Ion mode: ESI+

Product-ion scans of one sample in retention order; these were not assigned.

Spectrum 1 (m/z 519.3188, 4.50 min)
major (>25%) | 133.0844 157.1231 191.1048 373.2227 501.3177 516.2941 517.2778 519.3257
minor (<25%) | 97.1025 217.1401

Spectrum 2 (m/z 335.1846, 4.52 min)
major (>25%) | 335.1819
minor (<25%) | 179.0319 181.1532 183.1777 199.1447 226.1111 300.1789 317.1746 319.1955 333.1732

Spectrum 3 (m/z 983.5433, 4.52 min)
major (>25%) | 983.5377
minor (<25%) | 215.1247 259.1560 675.8453 979.5205 979.5938 980.4322 980.5884 981.5211 981.5817

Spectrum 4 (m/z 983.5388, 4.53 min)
major (>25%) | 983.5413
minor (<25%) | 215.1267 216.1277 261.1549 265.0651 979.3862 979.5692 980.5490 981.5427 981.5980

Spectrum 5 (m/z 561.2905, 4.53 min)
major (>25%) | 125.0932 157.0847 199.0948 213.1147 227.1276 387.1992 401.2166 525.2670 559.3280 561.2947

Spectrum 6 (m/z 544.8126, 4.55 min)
major (>25%) | 81.0701 83.0880 125.0941 143.1048 171.1010 215.1264 449.2661 525.2751 542.3052 543.2953

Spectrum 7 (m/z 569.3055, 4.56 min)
major (>25%) | 215.1276 569.3058
minor (<25%) | 89.0586 125.0964 171.0996 549.3182 549.8093 566.2958 566.8016 567.3116

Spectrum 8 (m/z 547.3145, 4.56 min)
major (>25%) | 215.1266
minor (<25%) | 125.0967 171.1031 189.1092 216.1288 303.1807 544.2758 544.7770 545.2666 545.3176

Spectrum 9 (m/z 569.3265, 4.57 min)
major (>25%) | 215.1280 567.3177
minor (<25%) | 121.0719 125.0926 133.0901 171.1011 177.1102 189.1125 216.1284 566.2895

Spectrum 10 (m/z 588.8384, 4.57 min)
major (>25%) | 215.1285 587.3328
minor (<25%) | 89.0581 125.0986 171.1012 233.0700 259.1518 571.3223 585.2888 585.3253

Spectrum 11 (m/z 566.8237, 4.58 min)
major (>25%) | 215.1284 565.2975
minor (<25%) | 171.1050 177.1077 189.1134 259.1501 540.2960 549.3048 563.3688 564.3675

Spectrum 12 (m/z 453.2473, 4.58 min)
major (>25%) | 453.2466
minor (<25%) | 163.1088 209.1190 227.1296 255.1070 333.1960 419.2515 435.2946 451.2565 451.3079

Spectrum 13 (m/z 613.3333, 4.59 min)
major (>25%) | 215.1288 613.3315
minor (<25%) | 89.0594 133.0874 189.1130 216.1321 508.7868 610.3254 610.8427 611.3384

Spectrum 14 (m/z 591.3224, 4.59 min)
major (>25%) | 215.1280 589.3394 591.3169
minor (<25%) | 121.0751 133.0847 171.1008 227.1265 588.2999 588.3400 588.8039

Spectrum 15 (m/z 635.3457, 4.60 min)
major (>25%) | 215.1261 635.3435
minor (<25%) | 89.0589 133.0860 171.1006 216.1330 615.3314 632.3345 632.8569 633.3579

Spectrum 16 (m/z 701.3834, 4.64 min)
major (>25%) | 215.1279 699.3947 701.3821
minor (<25%) | 89.0587 121.0756 197.1181 216.1283 433.2326 698.3561 698.9070

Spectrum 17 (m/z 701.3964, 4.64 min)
major (>25%) | 215.1264 698.9042 699.3540 699.3732
minor (<25%) | 125.0963 133.0876 216.1310 259.1456 698.3754 699.8841

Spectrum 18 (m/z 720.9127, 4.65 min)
major (>25%) | 215.1279 718.3941 720.9134
minor (<25%) | 167.1114 184.0715 245.1371 259.1567 382.1877 717.4042 718.3172

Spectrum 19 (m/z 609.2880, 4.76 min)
major (>25%) | 609.2870
minor (<25%) | 209.0785 213.1134 421.1889 423.2014 435.1984 589.3418 605.8242 606.3295 607.3127

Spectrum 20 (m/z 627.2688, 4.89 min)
major (>25%) | 227.1272 439.1619 624.0326 627.2708
minor (<25%) | 213.1143 227.0607 245.0721 453.1783 624.3087 625.3307

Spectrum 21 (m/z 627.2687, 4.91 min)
major (>25%) | 624.0330 625.3338 627.2667
minor (<25%) | 125.0941 199.1333 221.1392 283.0860 439.1591 453.1807 624.2977

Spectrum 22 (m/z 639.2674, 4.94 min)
major (>25%) | 147.1155 183.1049 215.1288 227.1286 245.0725 636.4392 637.3279 639.2704
minor (<25%) | 153.0903 636.3304

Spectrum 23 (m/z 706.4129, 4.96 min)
major (>25%) | 215.1246 703.4289 706.4077
minor (<25%) | 177.1140 199.1326 239.1663 703.3152 703.8906 704.4169 704.4741

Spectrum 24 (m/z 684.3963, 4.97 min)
major (>25%) | 215.1282 245.0660 323.2609 681.3596 681.9088 682.3704 682.4144 684.3978
minor (<25%) | 171.1021 199.1294

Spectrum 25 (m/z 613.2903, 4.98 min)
major (>25%) | 425.1799 611.3260 613.2906
minor (<25%) | 153.0941 227.1308 245.0698 423.2067 597.3279 610.2657 610.3525

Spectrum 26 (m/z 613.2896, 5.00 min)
major (>25%) | 215.1268 611.3105 613.2916
minor (<25%) | 89.0578 143.1059 199.1349 227.1252 425.1857 443.2097 610.3302

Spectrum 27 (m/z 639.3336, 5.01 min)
major (>25%) | 637.3229 639.3343
minor (<25%) | 119.0848 125.0974 133.0897 227.1270 437.1888 636.3271 636.4430 637.3846

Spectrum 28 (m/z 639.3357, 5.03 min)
major (>25%) | 637.3253 639.3338
minor (<25%) | 125.0952 153.0872 223.1282 393.2221 437.2076 636.3090 636.3547 636.4329

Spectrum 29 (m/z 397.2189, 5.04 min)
major (>25%) | 397.2219
minor (<25%) | 99.0426 119.0854 121.0682 155.1057 159.1098 195.1300 221.0519 335.1601 395.2534

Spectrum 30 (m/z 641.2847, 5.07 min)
major (>25%) | 641.2859
minor (<25%) | 209.0471 227.0580 227.1273 245.0728 263.0816 453.1796 454.1852 638.3439 639.3366

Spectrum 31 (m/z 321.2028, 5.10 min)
major (>25%) | 321.2055
minor (<25%) | 107.0510 158.1014 176.0797 227.0576 228.0706 245.0686 246.1178 263.0781 315.1102

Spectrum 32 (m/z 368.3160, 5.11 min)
major (>25%) | 106.0875 368.3140
minor (<25%) | 88.0748 119.0908 141.1232 249.1846 265.1788 275.1949 351.2193 351.3137

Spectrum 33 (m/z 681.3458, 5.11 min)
major (>25%) | 679.4596 681.3423
minor (<25%) | 89.0581 437.2199 678.3393 678.3661 678.3977 678.8998 679.3374 679.3974

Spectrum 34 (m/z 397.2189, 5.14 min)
major (>25%) | 397.2205
minor (<25%) | 89.0591 125.0611 125.0955 149.0956 174.0715 207.1162 335.1882 341.1808 395.2384

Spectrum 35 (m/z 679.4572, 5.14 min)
major (>25%) | 679.4590
minor (<25%) | 133.0899 151.0767 199.1353 211.0916 227.1241 676.3730 676.8659 677.3329 677.4205

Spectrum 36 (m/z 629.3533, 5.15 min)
major (>25%) | 215.1275 387.2395 441.2480 469.2322 611.3353 612.3487 626.3242 627.2755 627.3318 627.3570

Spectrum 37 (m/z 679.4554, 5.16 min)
major (>25%) | 215.1257 676.3624 676.8743 677.3751 679.4620
minor (<25%) | 89.0600 227.1319 677.3163 677.4415 677.8656

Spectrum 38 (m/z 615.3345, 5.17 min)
major (>25%) | 189.1120 227.1272 239.1308 409.2220 597.3228 612.3538 612.8530 613.3577
minor (<25%) | 199.1320 579.3237

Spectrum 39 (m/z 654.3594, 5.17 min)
major (>25%) | 133.0852 171.1007 177.1149 215.1251 335.2260 347.1991 651.3371 652.3475 654.3593
minor (<25%) | 379.2336

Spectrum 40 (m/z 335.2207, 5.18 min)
major (>25%) | 335.2193
minor (<25%) | 131.0783 169.1296 195.1523 199.0778 299.1756 317.0479 317.2194 333.1966 333.2629

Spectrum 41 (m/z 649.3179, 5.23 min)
major (>25%) | 649.3185
minor (<25%) | 143.1026 215.1276 249.1105 335.2209 646.3698 646.4217 646.8569 647.3638 647.4315

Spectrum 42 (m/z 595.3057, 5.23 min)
major (>25%) | 593.3322 595.3129
minor (<25%) | 83.0513 145.1235 239.1617 243.1711 293.2180 407.2052 592.3126 592.3637

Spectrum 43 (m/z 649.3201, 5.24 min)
major (>25%) | 649.3162
minor (<25%) | 121.1019 157.1246 199.1327 213.1140 227.1297 461.2159 646.3699 646.4120 647.3466

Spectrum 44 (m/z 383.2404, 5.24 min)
major (>25%) | 383.2411
minor (<25%) | 106.0846 125.1046 151.1158 193.1235 223.1356 277.2327 364.2836 368.3156 381.2281

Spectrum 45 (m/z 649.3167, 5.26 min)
major (>25%) | 646.4218 647.3618 647.4135 649.3202
minor (<25%) | 121.1046 193.1275 199.1423 423.2078 645.4078 646.3281

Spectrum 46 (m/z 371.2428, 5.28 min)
major (>25%) | 125.0971 268.2628 371.2457
minor (<25%) | 97.1026 106.0867 155.9631 171.1006 227.1234 253.2125 369.3191

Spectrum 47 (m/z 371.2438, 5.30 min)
major (>25%) | 268.2619 371.2456
minor (<25%) | 95.0501 209.1197 253.2139 269.2621 353.2742 358.2168 369.2822 369.3226

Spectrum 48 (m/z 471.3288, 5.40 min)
major (>25%) | 471.3286
minor (<25%) | 81.0717 83.0878 127.0744 351.1336 369.1339 434.2576 455.2903 468.3197 469.3235

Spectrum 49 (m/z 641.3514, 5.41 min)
major (>25%) | 163.1128 209.1169 227.1279 325.2728 397.2220 415.2329 453.2460 623.3430 624.3456 639.3661

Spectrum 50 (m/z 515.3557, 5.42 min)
major (>25%) | 515.3560
minor (<25%) | 233.1562 263.2378 311.2172 329.1984 337.2699 357.2258 513.2534 513.2848 513.3373

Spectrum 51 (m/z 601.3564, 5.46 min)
major (>25%) | 227.1302 413.2530 415.2293 583.3480 584.3453 599.3788
minor (<25%) | 125.0980 397.2239 398.2288 598.3338

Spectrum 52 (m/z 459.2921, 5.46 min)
major (>25%) | 459.2941
minor (<25%) | 145.1042 151.0736 198.1323 281.2552 293.2039 365.1603 443.3560 457.2531 457.3113

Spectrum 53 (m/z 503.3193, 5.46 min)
major (>25%) | 503.3180
minor (<25%) | 85.0643 249.1045 369.2041 433.2973 441.3359 500.2662 500.3149 501.2975 501.3587

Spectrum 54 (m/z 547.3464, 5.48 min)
major (>25%) | 545.3483 547.3475
minor (<25%) | 171.1436 199.1332 239.1540 291.1972 341.2478 431.2680 483.3492 544.3151

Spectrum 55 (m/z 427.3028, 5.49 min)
major (>25%) | 427.3036
minor (<25%) | 159.1133 215.1371 225.0847 231.1660 275.1995 281.2599 294.1906 425.2669 425.2877

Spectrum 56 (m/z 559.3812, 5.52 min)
major (>25%) | 559.3819
minor (<25%) | 135.0796 227.1307 239.1525 245.1290 281.2071 541.3798 556.3427 557.3179 557.3630

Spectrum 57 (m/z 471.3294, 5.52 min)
major (>25%) | 471.3319
minor (<25%) | 125.0584 145.1000 309.1789 319.2236 369.1403 387.1494 451.2979 468.2980 469.3045

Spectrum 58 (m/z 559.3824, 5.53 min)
major (>25%) | 559.3809
minor (<25%) | 245.1404 400.2172 408.2437 503.7785 541.2835 541.3665 556.2776 556.3469 557.3611

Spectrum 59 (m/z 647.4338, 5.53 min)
major (>25%) | 647.4329
minor (<25%) | 215.1291 253.1406 259.1611 335.2202 337.2381 612.3788 644.3852 645.3593 645.4128

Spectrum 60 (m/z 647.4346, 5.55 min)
major (>25%) | 645.3643 645.4126 647.4387
minor (<25%) | 99.0823 133.1023 199.1330 627.4198 644.3956 645.3310 645.8968

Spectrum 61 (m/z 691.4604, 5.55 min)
major (>25%) | 689.4482 691.4581
minor (<25%) | 184.0768 377.2465 449.3083 501.3293 688.4301 688.4692 689.3801 689.9140

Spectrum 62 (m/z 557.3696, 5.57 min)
major (>25%) | 554.3350 555.3497 557.3644
minor (<25%) | 137.0951 153.0894 245.1389 269.1415 367.2082 399.2096 415.2316

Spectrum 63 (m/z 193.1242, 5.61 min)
major (>25%) | 119.0487
minor (<25%) | 97.1012 100.0738 120.0528 135.0407 165.1129 190.0722 190.1634

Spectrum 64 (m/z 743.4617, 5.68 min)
major (>25%) | 171.1018 227.1241 293.2121 397.2199 415.2334 741.4338 741.9329
minor (<25%) | 215.1258 740.4156 740.4620

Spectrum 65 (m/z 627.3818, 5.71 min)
major (>25%) | 624.0325 624.3770 625.3566 627.3881
minor (<25%) | 89.0588 215.1304 307.2661 479.9927 625.0290 625.8692

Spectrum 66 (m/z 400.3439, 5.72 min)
major (>25%) | 281.2492 400.3468
minor (<25%) | 109.0618 183.0323 194.0485 281.1554 282.2494 282.2853 283.2869 398.7523

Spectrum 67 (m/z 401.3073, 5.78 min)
major (>25%) | 281.2490 401.3057
minor (<25%) | 157.1051 176.1124 211.1494 282.2475 339.2347 383.2932 399.2587 399.3108

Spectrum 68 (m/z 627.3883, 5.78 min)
major (>25%) | 624.0345 624.3711 625.3577 627.3807
minor (<25%) | 133.1034 179.1418 260.2180 307.2572 325.1803 625.0412

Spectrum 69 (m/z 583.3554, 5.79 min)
major (>25%) | 307.2626 581.3502 583.3542
minor (<25%) | 109.1017 155.1414 177.1137 215.1256 308.2637 580.3535 581.8486

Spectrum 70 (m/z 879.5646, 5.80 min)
major (>25%) | 879.5615
minor (<25%) | 133.0828 781.5339 782.5264 875.4675 875.5141 876.5314 877.4952 877.9836 878.0232

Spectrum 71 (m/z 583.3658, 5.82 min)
major (>25%) | 307.2637 581.3415 583.3583
minor (<25%) | 89.0648 133.0850 263.2373 563.3514 580.3473 580.8430 581.8579

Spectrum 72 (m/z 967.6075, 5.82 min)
major (>25%) | 967.6130
minor (<25%) | 307.2658 316.2844 869.5856 963.5707 963.6717 964.5661 965.4686 965.5464 965.6021

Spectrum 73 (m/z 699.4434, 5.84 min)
major (>25%) | 696.4030 697.4090 699.4431
minor (<25%) | 177.1123 177.1306 215.1249 245.1532 319.2288 605.4140 696.4681

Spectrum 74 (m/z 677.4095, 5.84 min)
major (>25%) | 674.3866 674.4528 674.9334 675.3984 677.4016
minor (<25%) | 95.0871 189.1216 249.1119 307.2661 656.4099

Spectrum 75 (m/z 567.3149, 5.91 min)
major (>25%) | 565.2990 567.3139
minor (<25%) | 133.0869 215.1274 227.1273 379.2176 402.3172 439.2589 564.3188 564.3615

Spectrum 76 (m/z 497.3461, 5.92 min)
major (>25%) | 497.3434
minor (<25%) | 184.0757 185.1324 235.1863 241.1467 326.3105 480.3390 494.2954 495.2393 495.3048

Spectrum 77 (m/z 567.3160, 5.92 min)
major (>25%) | 565.3000 565.3271 567.3181
minor (<25%) | 133.0828 147.0772 151.1106 214.1293 225.0584 487.3705 565.3729

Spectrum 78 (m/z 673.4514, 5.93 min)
major (>25%) | 670.4116 671.4060 673.4484
minor (<25%) | 95.0843 157.0975 193.0879 265.2142 653.4023 670.9022 671.9100

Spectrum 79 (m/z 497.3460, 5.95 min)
major (>25%) | 497.3456
minor (<25%) | 184.0739 245.1404 307.2603 311.2634 479.3393 494.3146 494.7891 495.2996 495.3275

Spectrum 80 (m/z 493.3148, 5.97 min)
major (>25%) | 493.3140
minor (<25%) | 95.0477 101.0592 133.0824 177.1286 184.0710 297.2406 307.2695 341.2661 491.2917

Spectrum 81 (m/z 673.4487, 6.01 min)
major (>25%) | 673.4495
minor (<25%) | 145.1026 149.1015 171.0983 307.2601 375.2017 670.4178 670.9125 671.3696 671.4323

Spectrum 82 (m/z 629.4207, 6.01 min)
major (>25%) | 629.4231
minor (<25%) | 89.0605 95.0814 133.0829 307.2615 331.1703 626.3691 626.3951 626.8732 627.3912

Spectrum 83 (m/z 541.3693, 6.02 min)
major (>25%) | 541.3712
minor (<25%) | 133.0794 165.0900 177.1124 227.2042 307.2637 527.3190 538.3408 538.8239 539.3562

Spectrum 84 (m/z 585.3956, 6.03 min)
major (>25%) | 585.3961
minor (<25%) | 133.0838 287.1503 307.2621 317.2089 558.0212 582.3527 582.8672 583.3556 583.3941

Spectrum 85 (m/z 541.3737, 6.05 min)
major (>25%) | 539.3539 541.3727
minor (<25%) | 93.0651 127.0752 127.1132 133.0895 227.2043 307.2632 538.3396 538.8345

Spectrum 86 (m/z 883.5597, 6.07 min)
major (>25%) | 883.5601
minor (<25%) | 227.1293 227.1991 323.2621 402.3615 879.5618 879.6049 880.5732 880.6285 881.5665

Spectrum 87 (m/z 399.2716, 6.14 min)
major (>25%) | 283.2639 399.2723
minor (<25%) | 146.0827 227.1285 269.2466 271.1531 284.2673 338.3395 397.2197 397.2895

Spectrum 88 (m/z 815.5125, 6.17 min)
major (>25%) | 815.5131
minor (<25%) | 184.0729 215.1326 375.1997 729.4023 811.5626 812.4858 812.5641 813.5043 813.5537

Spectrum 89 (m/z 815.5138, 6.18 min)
major (>25%) | 815.5128
minor (<25%) | 199.0932 287.1452 729.4040 730.4052 811.4675 811.5621 812.5595 813.4744 813.5578

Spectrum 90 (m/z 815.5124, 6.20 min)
major (>25%) | 815.5128
minor (<25%) | 184.0690 551.3107 729.4062 730.4070 811.5609 812.4992 812.5677 813.4942 813.5571

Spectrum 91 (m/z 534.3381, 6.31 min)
major (>25%) | 531.3870 532.3934 534.3375
minor (<25%) | 85.1021 89.0607 133.0863 177.1119 439.2500 523.8464 531.8620

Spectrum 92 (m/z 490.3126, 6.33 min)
major (>25%) | 487.3595 490.3117
minor (<25%) | 89.0593 133.0864 166.0915 177.1129 487.3015 487.8076 488.3170 488.3623

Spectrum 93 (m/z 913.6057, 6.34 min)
major (>25%) | 913.6076
minor (<25%) | 177.1097 892.6199 909.5867 909.6557 910.6151 911.4937 911.5220 911.5675 911.6349

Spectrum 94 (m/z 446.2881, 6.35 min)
major (>25%) | 443.3389 446.2851
minor (<25%) | 89.0611 133.0864 177.1125 351.1986 427.3560 443.2744 443.7776 444.3387

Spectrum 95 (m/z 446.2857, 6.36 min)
major (>25%) | 443.3339 444.3375 446.2867
minor (<25%) | 89.0579 133.0870 144.0730 146.0937 177.1107 427.3541 443.7798

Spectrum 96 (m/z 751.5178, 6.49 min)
major (>25%) | 751.5175
minor (<25%) | 747.5605

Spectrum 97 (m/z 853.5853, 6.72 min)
major (>25%) | 853.5862
minor (<25%) | 245.1349 849.5130 849.5725 849.6129 849.6418 850.5529 850.6481 851.5134 851.5687

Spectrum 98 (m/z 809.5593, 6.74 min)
major (>25%) | 809.5593
minor (<25%) | 89.0591 321.1625 333.1976 805.4849 805.6074 806.5109 806.5724 807.4765 807.5388

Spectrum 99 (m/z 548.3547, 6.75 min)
major (>25%) | 545.4030 546.4058 548.3525
minor (<25%) | 85.1013 89.0604 124.0799 133.0862 177.1127 221.1377 545.8670

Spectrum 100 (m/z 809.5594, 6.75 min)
major (>25%) | 809.5588
minor (<25%) | 199.1392 209.1158 215.1251 355.2780 481.2994 483.3220 805.6017 806.6049 807.4758
